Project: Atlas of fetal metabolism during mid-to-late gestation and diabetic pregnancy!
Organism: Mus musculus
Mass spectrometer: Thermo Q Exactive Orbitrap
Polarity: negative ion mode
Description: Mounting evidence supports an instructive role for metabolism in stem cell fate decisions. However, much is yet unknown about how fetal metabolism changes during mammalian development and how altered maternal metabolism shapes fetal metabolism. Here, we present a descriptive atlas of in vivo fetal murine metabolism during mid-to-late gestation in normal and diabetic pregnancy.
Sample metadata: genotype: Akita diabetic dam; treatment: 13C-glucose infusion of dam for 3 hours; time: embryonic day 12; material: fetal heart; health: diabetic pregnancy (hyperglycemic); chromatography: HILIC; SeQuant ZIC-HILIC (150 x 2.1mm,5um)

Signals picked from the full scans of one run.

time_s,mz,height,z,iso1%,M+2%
517,408.046,2.9e4,-,-,-
517,209.061,2.7e4,-,-,-
517,237.091,2.1e4,-,-,-
517,198.953,1.9e4,-,-,-
520,112.039,1.2e5,-,-,-
520,443.046,7.6e4,-,-,-
520,203.066,5.9e4,-,-,-
520,533.065,5.7e4,1,46,-
520,152.979,5.3e4,-,-,-
520,222.007,4.6e4,-,-,-
520,515.054,4.5e4,-,-,-
520,424.037,3.8e4,-,-,-
520,178.034,3.5e4,-,-,-
520,315.050,3.4e4,-,-,-
520,293.012,3.2e4,-,-,-
520,458.077,2.9e4,-,-,-
520,789.139,2.8e4,-,-,-
520,157.086,2.7e4,-,-,-
520,208.995,2.4e4,-,-,-
520,158.126,2.4e4,-,-,-
520,442.048,2.3e4,-,-,-
524,232.010,2.9e5,-,-,-
524,628.055,2.2e5,1,26,15
524,611.090,2.1e5,-,-,-
524,248.041,1.7e5,1,10,-
524,258.038,1.5e5,-,-,-
524,817.109,1.5e5,1,33,-
524,303.536,1.2e5,2,44,-
524,364.027,1.2e5,-,-,-
524,508.060,1.2e5,-,-,-
524,382.038,1.0e5,-,-,-
524,182.935,9.4e4,-,-,-
524,190.017,8.4e4,-,-,-
524,182.988,8.2e4,-,-,-
524,839.091,7.7e4,-,-,-
524,120.980,7.7e4,-,-,-
524,637.057,7.6e4,-,-,-
524,509.059,7.1e4,-,-,-
524,616.149,6.2e4,-,-,-
524,305.543,5.7e4,-,-,-
